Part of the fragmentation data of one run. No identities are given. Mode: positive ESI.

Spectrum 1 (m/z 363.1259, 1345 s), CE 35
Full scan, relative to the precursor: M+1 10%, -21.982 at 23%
mz_array <- c(201.0763, 231.1814, 247.1616, 259.1752, 261.0201, 273.1141, 273.9179, 275.1195, 276.1900, 281.0742, 299.2575, 309.0014, 314.9435, 317.2787, 319.0455, 326.0018, 333.1015, 345.3567)
intensity_array <- c(11, 90, 12, 6, 6, 41, 21, 29, 6, 60, 8, 7, 16, 23, 7, 12, 58, 100)

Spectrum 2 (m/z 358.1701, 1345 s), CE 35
mz_array <- c(114.9328, 209.7749, 256.3153, 258.7724, 259.8408, 271.0994, 271.8246, 289.1230, 294.3327, 295.1407, 295.9955, 296.9792, 316.0660, 324.7816, 337.2523, 340.7239, 341.8476, 342.9337)
intensity_array <- c(6, 6, 11, 27, 23, 22, 13, 13, 100, 36, 49, 10, 13, 42, 11, 28, 48, 30)

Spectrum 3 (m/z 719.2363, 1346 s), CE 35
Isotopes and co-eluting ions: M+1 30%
mz_array <- c(379.2061, 459.3221, 550.3113, 702.1876)
intensity_array <- c(98, 79, 95, 100)

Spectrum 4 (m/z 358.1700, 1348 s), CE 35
mz_array <- c(115.0281, 208.8635, 258.1415, 258.9462, 294.8406)
intensity_array <- c(7, 11, 7, 26, 100)

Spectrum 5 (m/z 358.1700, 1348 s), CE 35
mz_array <- c(114.9954, 208.9576, 258.2636, 258.8675, 259.8647, 294.8795, 295.9772, 339.9764, 340.7390, 341.9750)
intensity_array <- c(7, 10, 10, 27, 5, 100, 10, 8, 50, 6)

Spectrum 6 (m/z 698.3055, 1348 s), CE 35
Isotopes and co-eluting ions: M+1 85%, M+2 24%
mz_array <- c(222.0791, 224.7968, 304.8150, 319.1273, 395.1658, 435.0250, 475.2155, 477.2698, 499.2194, 507.1277, 531.1653, 581.3901, 594.9955, 629.8696, 652.8301, 668.9977)
intensity_array <- c(26, 16, 19, 39, 34, 72, 9, 100, 32, 33, 41, 32, 71, 34, 13, 31)

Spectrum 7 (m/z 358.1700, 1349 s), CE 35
mz_array <- c(115.0314, 208.9060, 209.9565, 258.7696, 259.8043, 260.9114, 271.2023, 271.9716, 288.9942, 294.1988, 295.0013, 295.9900, 296.9875, 315.2527, 324.8953, 341.4043, 342.1580, 342.8959)
intensity_array <- c(9, 11, 9, 26, 21, 9, 39, 13, 12, 100, 89, 70, 23, 9, 61, 71, 21, 71)

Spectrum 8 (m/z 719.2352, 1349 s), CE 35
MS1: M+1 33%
mz_array <- c(233.2856, 366.0413, 379.2181, 457.0282, 541.9127, 588.2745, 618.3372, 629.8560, 652.9764, 656.1122, 703.6736)
intensity_array <- c(35, 55, 60, 26, 95, 14, 54, 45, 30, 100, 50)

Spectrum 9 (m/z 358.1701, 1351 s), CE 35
mz_array <- c(114.9697, 150.0943, 162.9308, 208.8538, 240.9667, 258.7415, 295.0038, 340.6847)
intensity_array <- c(7, 4, 3, 14, 3, 41, 100, 68)

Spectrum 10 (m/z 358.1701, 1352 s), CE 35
mz_array <- c(114.9284, 151.0733, 178.8347, 208.9087, 241.0002, 258.7686, 259.8672, 294.3469, 294.9793, 296.0065, 339.8195, 340.7228, 341.8737)
intensity_array <- c(8, 4, 3, 11, 4, 40, 4, 26, 100, 10, 6, 58, 3)

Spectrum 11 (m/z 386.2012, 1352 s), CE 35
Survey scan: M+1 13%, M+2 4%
mz_array <- c(178.0339, 209.1327, 217.1561, 241.0817, 254.1480, 255.0897, 256.1985, 257.0630, 258.9474, 295.1520, 314.2798, 330.7627, 341.7126, 344.6957, 366.1318, 367.7762, 368.3823, 371.1979)
intensity_array <- c(9, 6, 5, 8, 6, 8, 9, 6, 25, 100, 11, 8, 9, 7, 18, 8, 10, 8)

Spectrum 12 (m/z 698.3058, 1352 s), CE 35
mz_array <- c(363.3826, 459.9780, 521.4820, 552.3110, 566.2453, 579.8923, 599.6835, 608.2451, 651.3668, 652.2869, 661.6182, 677.8254)
intensity_array <- c(12, 15, 28, 24, 23, 20, 21, 100, 20, 14, 60, 39)

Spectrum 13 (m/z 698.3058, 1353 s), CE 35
mz_array <- c(281.1466, 309.9308, 371.7841, 387.0652, 423.3052, 435.2690, 479.0658, 507.1845, 550.9857, 567.0555, 594.5183, 600.7017, 601.3946)
intensity_array <- c(12, 19, 16, 18, 26, 10, 28, 18, 26, 8, 100, 9, 19)

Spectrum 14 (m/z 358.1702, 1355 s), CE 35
mz_array <- c(115.0225, 208.9144, 258.1645, 258.8892, 259.8773, 294.8886, 295.9732, 340.0344, 340.7656, 341.8229)
intensity_array <- c(7, 11, 7, 34, 4, 100, 16, 6, 54, 8)

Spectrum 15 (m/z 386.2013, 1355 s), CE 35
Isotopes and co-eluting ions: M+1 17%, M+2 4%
mz_array <- c(114.8804, 132.9867, 178.0276, 198.9023, 208.9442, 237.9428, 254.0674, 256.1297, 259.0106, 265.1856, 273.1063, 280.2424, 285.8969, 294.7291, 298.3467, 324.2851, 368.2825, 370.9704)
intensity_array <- c(30, 17, 17, 15, 27, 12, 19, 23, 10, 24, 22, 14, 10, 100, 14, 17, 12, 16)

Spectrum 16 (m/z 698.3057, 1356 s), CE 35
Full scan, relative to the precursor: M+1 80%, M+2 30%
mz_array <- c(254.1052, 360.2449, 450.2956, 491.4310, 497.9922, 528.1074, 632.8040, 652.8926, 680.2975)
intensity_array <- c(20, 56, 19, 20, 47, 100, 47, 40, 34)

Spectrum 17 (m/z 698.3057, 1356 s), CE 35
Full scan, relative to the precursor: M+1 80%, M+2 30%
mz_array <- c(360.8979, 381.2383, 508.9633, 521.0676, 530.8569, 537.3838, 581.5164, 584.7345, 602.2645, 605.0448, 609.1867, 615.3549, 653.2087, 681.5204)
intensity_array <- c(59, 43, 77, 30, 76, 100, 90, 95, 19, 30, 18, 13, 71, 58)

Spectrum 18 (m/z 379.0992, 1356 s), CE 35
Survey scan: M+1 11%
mz_array <- c(149.0175, 199.0313, 231.2484, 247.0965, 261.0265, 273.1496, 276.0169, 302.2734, 303.2610, 307.0471, 314.2522, 323.0714, 325.3539, 333.1419, 345.9618, 360.1694, 361.1711, 363.2281)
intensity_array <- c(7, 8, 11, 69, 24, 10, 7, 9, 10, 8, 9, 15, 10, 14, 10, 11, 100, 23)

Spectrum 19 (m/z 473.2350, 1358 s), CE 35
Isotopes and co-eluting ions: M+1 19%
mz_array <- c(133.0757, 174.9841, 204.8691, 208.9609, 241.0203, 258.9153, 264.0796, 265.1393, 294.8933, 341.2772, 368.2133, 432.3630, 455.2238)
intensity_array <- c(22, 15, 4, 4, 3, 25, 5, 100, 30, 8, 6, 4, 5)

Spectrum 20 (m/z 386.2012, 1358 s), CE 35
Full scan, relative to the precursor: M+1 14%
mz_array <- c(132.8651, 177.1716, 254.2455, 256.2479, 257.8797, 258.8751, 265.2105, 273.1956, 295.2249, 314.2718, 323.2869, 328.0305, 340.2556, 342.0295, 366.3178, 367.3486, 368.1310, 376.6773)
intensity_array <- c(20, 32, 17, 33, 36, 42, 15, 22, 42, 27, 16, 18, 64, 21, 16, 56, 100, 67)

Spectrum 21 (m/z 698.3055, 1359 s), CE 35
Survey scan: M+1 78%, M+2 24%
mz_array <- c(295.1709, 342.1246, 358.2673, 447.4750, 490.3603, 492.4028, 566.3638, 599.9156, 652.2523, 679.7545)
intensity_array <- c(57, 91, 39, 100, 62, 76, 84, 35, 57, 96)

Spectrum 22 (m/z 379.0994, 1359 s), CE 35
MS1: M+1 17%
mz_array <- c(131.1502, 245.0466, 246.9882, 261.0021, 275.0678, 278.9762, 289.0216, 291.3620, 304.7061, 311.2884, 314.3073, 317.2018, 322.9397, 332.8289, 343.0994, 360.2653, 361.2842, 370.2335)
intensity_array <- c(15, 15, 100, 34, 15, 8, 11, 14, 8, 17, 10, 15, 14, 16, 15, 33, 71, 11)

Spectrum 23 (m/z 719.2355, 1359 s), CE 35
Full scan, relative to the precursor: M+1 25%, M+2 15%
mz_array <- c(455.0153, 472.5649, 603.1550)
intensity_array <- c(48, 100, 34)

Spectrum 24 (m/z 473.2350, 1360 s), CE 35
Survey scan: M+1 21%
mz_array <- c(133.0887, 175.2005, 208.8719, 221.1816, 240.8887, 257.7576, 258.7596, 265.2415, 295.0908, 340.3064, 341.1463, 426.8366, 454.9883)
intensity_array <- c(18, 12, 5, 7, 5, 6, 28, 100, 34, 5, 7, 14, 10)

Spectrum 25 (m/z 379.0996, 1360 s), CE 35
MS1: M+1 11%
mz_array <- c(187.9815, 195.2202, 201.0737, 247.1418, 249.0107, 261.0466, 264.9494, 282.2087, 289.1178, 295.0038, 311.9723, 314.2455, 331.1959, 333.3158, 335.1460, 343.2477, 361.2503, 364.1152)
intensity_array <- c(9, 9, 8, 83, 14, 30, 20, 8, 22, 10, 22, 16, 8, 13, 27, 17, 100, 8)

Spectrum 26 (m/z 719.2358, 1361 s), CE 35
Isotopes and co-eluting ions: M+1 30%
mz_array <- c(287.0962, 359.1356, 395.2214, 396.2748, 527.4079, 539.2968, 557.0331, 577.8990, 596.3961, 621.0090)
intensity_array <- c(41, 20, 27, 15, 35, 10, 41, 100, 35, 26)

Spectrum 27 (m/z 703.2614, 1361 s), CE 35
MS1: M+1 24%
mz_array <- c(395.1731, 439.9240, 554.3860, 571.1661, 579.0412, 585.1733, 604.3366, 657.2964)
intensity_array <- c(55, 27, 22, 26, 43, 22, 100, 97)

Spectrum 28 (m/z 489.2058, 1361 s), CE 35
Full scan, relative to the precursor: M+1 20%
mz_array <- c(149.0788, 166.2045, 251.2994, 259.3194, 297.0170, 337.2512, 341.3814, 359.1470, 372.1443, 384.6778, 397.0555, 400.9550, 427.1508, 440.2360, 445.3586, 453.6975, 471.1432, 479.7671)
intensity_array <- c(14, 7, 11, 8, 14, 8, 28, 100, 7, 18, 11, 13, 12, 14, 9, 10, 25, 16)

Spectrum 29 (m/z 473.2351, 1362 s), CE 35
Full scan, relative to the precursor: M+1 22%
mz_array <- c(133.1212, 175.0738, 208.8478, 223.1689, 241.0981, 253.1418, 258.8088, 265.2412, 294.2548, 295.1049, 340.0222, 340.9558, 368.2386, 427.1594, 455.4038)
intensity_array <- c(18, 12, 5, 4, 3, 11, 28, 100, 11, 12, 7, 12, 12, 4, 5)

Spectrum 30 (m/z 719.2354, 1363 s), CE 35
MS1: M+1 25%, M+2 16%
mz_array <- c(377.2913, 501.0829, 537.0456, 557.5872, 586.9714, 589.2947, 621.5505, 701.4047)
intensity_array <- c(24, 39, 75, 95, 52, 31, 35, 100)

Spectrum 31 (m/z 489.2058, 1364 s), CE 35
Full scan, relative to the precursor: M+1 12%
mz_array <- c(149.0448, 215.1020, 257.1086, 263.2012, 264.1474, 310.2280, 359.0767, 371.2834, 383.2306, 389.0093, 397.1527, 399.1377, 401.0989, 453.5567, 457.1932, 471.0761)
intensity_array <- c(70, 7, 4, 12, 6, 7, 100, 10, 7, 10, 7, 3, 14, 21, 16, 35)

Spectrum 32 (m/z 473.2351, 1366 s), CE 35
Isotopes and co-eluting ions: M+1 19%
mz_array <- c(134.1379, 137.0704, 175.2227, 240.8057, 265.1481, 266.1422, 295.2628, 296.0582, 304.1250, 318.7583, 340.8811, 342.2044, 384.0201, 390.1591, 411.2342, 428.1836, 444.9100, 459.0763)
intensity_array <- c(33, 21, 19, 11, 100, 76, 67, 37, 13, 12, 16, 12, 17, 13, 25, 44, 14, 10)

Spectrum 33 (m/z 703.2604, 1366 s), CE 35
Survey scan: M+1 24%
mz_array <- c(245.2465, 363.3944, 502.9836, 511.5118, 531.7478, 541.2142, 571.3551, 623.0034, 641.2681, 656.9920)
intensity_array <- c(26, 35, 28, 22, 100, 41, 43, 19, 6, 8)

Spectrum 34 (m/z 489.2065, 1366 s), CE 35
mz_array <- c(149.1005, 263.1437, 277.2430, 293.1870, 318.9360, 326.2064, 339.4104, 341.1766, 359.1961, 371.1907, 373.0965, 384.7634, 388.9969, 401.1394, 445.3163, 452.9878, 471.3012)
intensity_array <- c(23, 4, 12, 5, 12, 6, 4, 6, 100, 5, 8, 5, 15, 20, 14, 12, 23)

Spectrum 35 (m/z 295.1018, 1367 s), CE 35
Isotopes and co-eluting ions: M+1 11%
mz_array <- c(97.0483, 114.9653, 120.9451, 127.0187, 132.9953, 144.9779, 162.9607, 175.0662, 205.0538, 222.8475, 228.0815, 240.9513, 248.9962, 250.1877, 254.7899, 258.9946, 271.1577, 277.1527)
intensity_array <- c(25, 58, 6, 8, 39, 34, 6, 16, 14, 5, 10, 32, 32, 8, 12, 60, 8, 100)

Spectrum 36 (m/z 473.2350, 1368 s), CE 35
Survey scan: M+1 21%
mz_array <- c(133.0347, 134.1440, 175.1709, 208.8955, 259.8456, 265.0949, 266.0704, 294.0957, 294.9872, 296.2414, 324.3412, 341.1703, 342.0028, 409.2425, 414.6727, 428.1126, 439.2284, 456.2383)
intensity_array <- c(18, 23, 25, 8, 11, 74, 100, 21, 27, 13, 15, 26, 16, 14, 11, 20, 10, 8)

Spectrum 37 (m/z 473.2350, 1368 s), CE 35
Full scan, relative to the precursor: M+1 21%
mz_array <- c(162.9621, 183.1015, 247.3127, 258.9513, 260.0211, 265.1821, 266.0768, 289.2800, 295.0597, 296.0212, 297.0352, 313.2488, 324.9648, 353.3703, 357.1606, 399.4034, 456.8058, 457.4406)
intensity_array <- c(38, 17, 52, 25, 34, 28, 31, 28, 89, 51, 23, 35, 50, 18, 22, 45, 30, 100)

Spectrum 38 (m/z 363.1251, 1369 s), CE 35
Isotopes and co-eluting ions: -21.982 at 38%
mz_array <- c(124.9407, 213.0691, 214.0749, 231.2093, 247.0825, 263.0310, 271.7299, 273.0970, 275.0761, 282.2959, 299.1351, 317.1182, 319.7958, 326.0434, 326.8859, 344.0039, 345.1412, 347.0872)
intensity_array <- c(6, 6, 8, 34, 11, 10, 9, 34, 24, 15, 17, 46, 14, 10, 11, 12, 100, 6)

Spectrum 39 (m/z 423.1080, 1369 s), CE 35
mz_array <- c(170.9667, 261.0488, 387.2503, 405.2848)
intensity_array <- c(35, 100, 4, 10)

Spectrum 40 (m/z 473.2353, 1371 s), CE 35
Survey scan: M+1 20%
mz_array <- c(133.9570, 161.1696, 205.0932, 222.1219, 254.1903, 258.7805, 259.9568, 264.8015, 265.9736, 294.7360, 296.1474, 297.8667, 341.1166, 344.3763, 411.4785, 415.2176, 456.2393, 471.7294)
intensity_array <- c(49, 24, 28, 21, 22, 30, 29, 100, 90, 86, 41, 25, 19, 40, 31, 21, 46, 63)

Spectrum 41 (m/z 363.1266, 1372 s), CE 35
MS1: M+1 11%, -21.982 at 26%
mz_array <- c(201.1364, 213.0379, 231.1500, 261.2822, 273.1645, 275.1618, 276.0676, 281.2451, 291.0004, 301.1234, 307.3645, 308.1286, 315.2666, 317.1557, 319.0394, 327.0284, 335.2740, 345.3311)
intensity_array <- c(16, 9, 58, 8, 18, 38, 8, 32, 10, 13, 14, 9, 13, 43, 24, 15, 8, 100)

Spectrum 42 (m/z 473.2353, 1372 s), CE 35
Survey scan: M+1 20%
mz_array <- c(135.1037, 241.1341, 264.9751, 265.8903, 267.2407, 294.9409, 296.6769, 313.2369, 317.1735, 329.1625, 335.1614, 356.9635, 376.9363, 395.1068, 409.0430, 463.0985, 465.8422, 466.7952)
intensity_array <- c(19, 32, 24, 54, 32, 100, 21, 39, 19, 18, 19, 32, 19, 19, 38, 33, 32, 21)

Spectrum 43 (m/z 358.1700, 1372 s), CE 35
mz_array <- c(208.9942, 258.0117, 259.0918, 259.9288, 271.1494, 272.0466, 294.0891, 294.8926, 295.9929, 297.0121, 306.9957, 316.0774, 325.1758, 337.2351, 340.3490, 341.2061, 342.0031, 343.0475)
intensity_array <- c(20, 12, 24, 27, 24, 14, 61, 55, 100, 11, 22, 20, 26, 13, 13, 48, 57, 76)

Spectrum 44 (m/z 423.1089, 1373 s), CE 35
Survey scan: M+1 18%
mz_array <- c(170.9809, 261.0950, 387.2403, 405.1370)
intensity_array <- c(30, 100, 3, 11)

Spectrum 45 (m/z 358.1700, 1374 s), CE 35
mz_array <- c(114.9206, 163.0250, 178.7949, 208.8012, 295.1211)
intensity_array <- c(11, 4, 4, 16, 100)

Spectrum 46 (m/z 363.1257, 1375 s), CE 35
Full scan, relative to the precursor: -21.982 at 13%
mz_array <- c(213.1658, 214.8900, 231.0350, 245.0922, 261.1159, 273.1934, 275.1240, 281.0420, 299.1597, 315.1839, 317.2598, 319.1219, 322.0013, 326.9795, 332.1542, 333.1842, 335.0131, 345.0647)
intensity_array <- c(11, 7, 53, 7, 13, 17, 12, 9, 6, 16, 23, 12, 8, 12, 7, 5, 6, 100)

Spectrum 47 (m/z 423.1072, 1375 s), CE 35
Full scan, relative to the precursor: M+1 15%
mz_array <- c(171.0559, 261.0059, 387.2506, 405.2428)
intensity_array <- c(29, 100, 4, 11)

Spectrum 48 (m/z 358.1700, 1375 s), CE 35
mz_array <- c(114.9921, 179.2198, 208.9037, 257.8769, 271.2451, 272.0590, 276.7442, 288.9280, 295.1361, 295.9261, 296.9800, 315.3898, 325.2075, 337.0448, 340.3701, 341.1888, 341.8374, 342.8650)
intensity_array <- c(10, 8, 10, 12, 18, 14, 9, 19, 44, 71, 29, 14, 31, 11, 22, 45, 64, 100)

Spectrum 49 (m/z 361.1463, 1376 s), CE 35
mz_array <- c(179.9467, 180.9648, 210.9595, 256.1290, 260.9838, 270.9537, 280.1353, 288.0162, 288.9413, 297.0301, 306.2238, 306.9110, 317.1169, 324.7493, 325.9627, 342.9156, 344.0450, 351.9514)
intensity_array <- c(6, 12, 6, 6, 9, 16, 37, 6, 17, 17, 6, 7, 9, 89, 15, 100, 11, 7)

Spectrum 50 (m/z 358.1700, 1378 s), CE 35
mz_array <- c(114.9813, 150.0175, 178.8811, 208.8439, 258.9746, 295.0845, 340.7151)
intensity_array <- c(10, 4, 4, 15, 37, 100, 62)

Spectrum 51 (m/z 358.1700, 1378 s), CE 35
mz_array <- c(114.9977, 132.9226, 209.0525, 241.0435, 258.7635, 259.8682, 295.0366, 296.0435, 340.7072, 341.9378)
intensity_array <- c(10, 3, 13, 4, 50, 5, 100, 14, 84, 7)

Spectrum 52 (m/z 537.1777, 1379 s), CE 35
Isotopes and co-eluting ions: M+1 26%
mz_array <- c(357.2727, 358.2393, 381.2372, 402.2535, 403.2006, 416.3367, 417.2556, 493.3122, 519.4490)
intensity_array <- c(5, 3, 4, 14, 100, 6, 33, 4, 7)

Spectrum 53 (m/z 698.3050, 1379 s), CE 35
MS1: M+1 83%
mz_array <- c(359.0023, 417.9467, 447.2735, 490.1428, 491.2338, 498.5165, 510.9357, 528.5842, 529.5051, 567.4150, 583.8207, 612.2202, 617.6021, 654.3860)
intensity_array <- c(42, 24, 74, 51, 100, 38, 65, 75, 35, 95, 51, 16, 59, 75)

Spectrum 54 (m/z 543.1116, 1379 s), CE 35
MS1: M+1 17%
mz_array <- c(233.0184, 309.1241, 319.1323, 337.0240, 412.0544, 413.1074, 525.3117)
intensity_array <- c(5, 10, 5, 100, 10, 71, 8)

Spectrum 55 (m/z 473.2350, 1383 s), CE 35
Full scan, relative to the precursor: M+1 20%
mz_array <- c(133.0769, 175.1870, 220.9164, 223.1194, 241.0459, 257.9908, 258.9298, 265.0066, 294.1967, 295.0542, 321.3106, 341.0411, 368.2351, 406.2414, 409.0946, 427.1470, 444.2973, 454.9784)
intensity_array <- c(16, 7, 7, 5, 9, 4, 17, 100, 5, 41, 8, 20, 10, 5, 11, 15, 7, 30)

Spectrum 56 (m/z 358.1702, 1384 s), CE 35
mz_array <- c(114.9337, 150.1110, 208.8626, 258.1710, 258.9501, 294.8273, 339.3573, 340.1124, 340.7986)
intensity_array <- c(8, 4, 14, 11, 25, 100, 8, 3, 47)

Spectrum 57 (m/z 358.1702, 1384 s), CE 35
mz_array <- c(114.9700, 151.0077, 208.7848, 240.8972, 258.7389, 259.9485, 294.9333, 295.9731, 339.2604, 340.1473, 340.8537)
intensity_array <- c(7, 4, 12, 5, 32, 5, 100, 10, 3, 7, 41)

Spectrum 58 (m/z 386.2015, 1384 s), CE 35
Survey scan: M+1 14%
mz_array <- c(115.0579, 178.2228, 224.2542, 241.2155, 247.1681, 253.8460, 265.0173, 266.0529, 281.8716, 295.0046, 324.3392, 325.2050, 340.6503, 345.1612, 350.4021, 358.2932, 359.3310, 368.2119)
intensity_array <- c(5, 4, 5, 5, 9, 8, 10, 27, 5, 33, 6, 5, 13, 17, 11, 5, 7, 100)

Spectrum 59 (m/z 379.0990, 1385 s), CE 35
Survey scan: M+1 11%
mz_array <- c(131.0892, 133.1620, 149.0647, 241.8995, 247.1045, 261.1125, 289.0724, 303.2296, 316.9376, 323.1137, 331.0103, 332.1274, 333.3567, 335.3112, 347.2940, 354.9666, 360.9817, 369.8296)
intensity_array <- c(7, 12, 7, 9, 89, 26, 7, 17, 17, 12, 11, 7, 37, 11, 7, 7, 100, 19)

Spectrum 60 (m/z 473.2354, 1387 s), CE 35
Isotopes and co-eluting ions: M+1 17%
mz_array <- c(132.9456, 175.1654, 181.1439, 241.1832, 247.1960, 258.8750, 265.1260, 276.8506, 295.2113, 340.3546, 340.9633, 355.0683, 357.2237, 368.6614, 375.0718, 409.0266, 436.9482, 455.2735)
intensity_array <- c(22, 16, 6, 6, 9, 22, 100, 4, 25, 4, 12, 3, 8, 4, 7, 4, 3, 13)

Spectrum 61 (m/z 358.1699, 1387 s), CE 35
mz_array <- c(114.9882, 179.0149, 208.7869, 257.8528, 258.8487, 259.9625, 294.8564, 296.0530, 340.0302, 340.7627, 341.8488)
intensity_array <- c(6, 4, 9, 4, 28, 3, 100, 17, 13, 44, 5)

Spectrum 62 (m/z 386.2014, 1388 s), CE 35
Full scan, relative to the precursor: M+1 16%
mz_array <- c(115.1149, 178.1418, 220.0555, 224.0076, 230.0279, 240.2455, 248.0088, 266.2397, 272.2083, 285.9114, 295.0498, 314.7378, 328.3207, 342.3373, 344.8851, 350.1946, 367.7508, 368.3710)
intensity_array <- c(10, 13, 14, 9, 9, 8, 23, 55, 18, 9, 45, 7, 8, 11, 16, 45, 35, 100)

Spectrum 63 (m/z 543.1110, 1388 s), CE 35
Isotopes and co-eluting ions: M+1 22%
mz_array <- c(233.1656, 309.0987, 319.1457, 337.0923, 412.0856, 413.1810, 525.3246)
intensity_array <- c(9, 14, 5, 100, 7, 76, 15)

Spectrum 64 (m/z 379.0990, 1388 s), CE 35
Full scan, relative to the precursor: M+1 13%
mz_array <- c(149.0038, 171.0080, 187.1421, 245.0793, 247.1136, 261.0977, 263.2731, 279.1812, 289.0812, 291.2202, 303.0943, 312.9498, 314.0047, 317.1844, 318.3755, 332.9235, 361.2571, 370.1521)
intensity_array <- c(21, 10, 46, 9, 30, 17, 11, 9, 18, 15, 32, 12, 10, 11, 9, 28, 100, 20)

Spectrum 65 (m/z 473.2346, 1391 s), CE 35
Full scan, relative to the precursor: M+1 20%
mz_array <- c(133.0893, 162.9941, 175.1056, 208.7939, 247.1958, 265.0876, 291.1370, 294.9940, 338.3511, 340.8526, 357.0742, 382.3553, 405.6844, 407.2261, 426.7552, 427.3597, 429.2034, 454.9429)
intensity_array <- c(23, 9, 20, 17, 18, 100, 8, 45, 8, 12, 8, 10, 8, 9, 7, 9, 7, 14)

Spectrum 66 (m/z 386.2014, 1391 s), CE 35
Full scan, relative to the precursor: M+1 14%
mz_array <- c(178.2191, 189.1037, 205.0705, 206.2635, 223.0663, 229.9725, 248.1582, 259.0086, 266.1064, 294.9495, 305.7820, 324.3354, 332.2478, 340.7266, 350.4056, 355.0014, 368.2370, 377.2162)
intensity_array <- c(4, 5, 6, 6, 9, 4, 7, 10, 49, 16, 5, 10, 5, 6, 31, 6, 100, 10)

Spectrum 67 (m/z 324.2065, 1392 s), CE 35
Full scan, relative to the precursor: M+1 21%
mz_array <- c(268.1515)
intensity_array <- c(100)

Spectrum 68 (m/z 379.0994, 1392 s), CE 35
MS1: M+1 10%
mz_array <- c(187.1663, 219.1783, 239.0250, 245.1325, 247.0400, 261.0839, 264.9915, 304.7169, 313.9641, 319.0779, 321.1346, 333.1699, 335.2124, 343.2158, 352.0679, 361.1940, 369.6916, 370.4395)
intensity_array <- c(29, 10, 12, 12, 41, 31, 11, 24, 16, 13, 12, 24, 13, 16, 12, 100, 19, 24)

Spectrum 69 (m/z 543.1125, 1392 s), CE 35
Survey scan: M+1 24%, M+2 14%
mz_array <- c(233.1204, 309.1422, 319.0892, 337.0040, 412.3336, 413.1320, 425.2848, 525.3085)
intensity_array <- c(5, 11, 4, 100, 11, 56, 3, 10)

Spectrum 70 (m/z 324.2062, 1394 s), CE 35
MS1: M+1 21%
mz_array <- c(212.1700, 268.1579)
intensity_array <- c(3, 100)

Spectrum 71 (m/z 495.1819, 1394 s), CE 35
mz_array <- c(153.1082, 171.0883, 315.2308, 333.2400, 477.2967)
intensity_array <- c(12, 29, 35, 100, 51)

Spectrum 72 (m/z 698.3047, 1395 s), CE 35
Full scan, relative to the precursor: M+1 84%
mz_array <- c(356.8777, 495.2375, 506.1430, 528.2488, 556.0684, 563.5947, 565.8428, 596.1171, 598.0746, 599.9341, 604.3993, 649.0847, 668.1756, 679.2044)
intensity_array <- c(11, 100, 21, 63, 19, 66, 51, 35, 26, 53, 22, 27, 12, 12)

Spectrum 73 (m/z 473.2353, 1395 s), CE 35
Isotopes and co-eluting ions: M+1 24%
mz_array <- c(134.1597, 221.2495, 258.9467, 265.3228, 266.2111, 283.2721, 341.1628, 341.8372, 343.9685, 347.0191, 356.2015, 383.3728, 384.3374, 428.2571, 429.2763, 430.1725, 447.6988, 456.4766)
intensity_array <- c(52, 17, 19, 90, 100, 19, 21, 25, 56, 24, 47, 32, 22, 41, 42, 29, 20, 83)

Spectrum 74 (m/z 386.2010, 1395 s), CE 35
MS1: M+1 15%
mz_array <- c(126.9784, 144.9741, 162.9616, 208.7809, 291.3217, 299.9389, 324.8240, 328.2577, 342.0149, 343.7893, 346.1299, 346.9737, 364.7474, 370.0717, 370.9401)
intensity_array <- c(4, 20, 30, 100, 3, 8, 54, 4, 4, 6, 4, 3, 3, 24, 11)

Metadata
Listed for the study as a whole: Petroselinum crispum, blank sample
Acquired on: LTQ-FT (Thermo Fisher Scientific)
Sample: tissue: root; organism: Petroselinum crispum; cultivar: Paramount; treatment: cultivation shelf grown, 15N labeled
Project: LC-MS analysis of parsley
Accession: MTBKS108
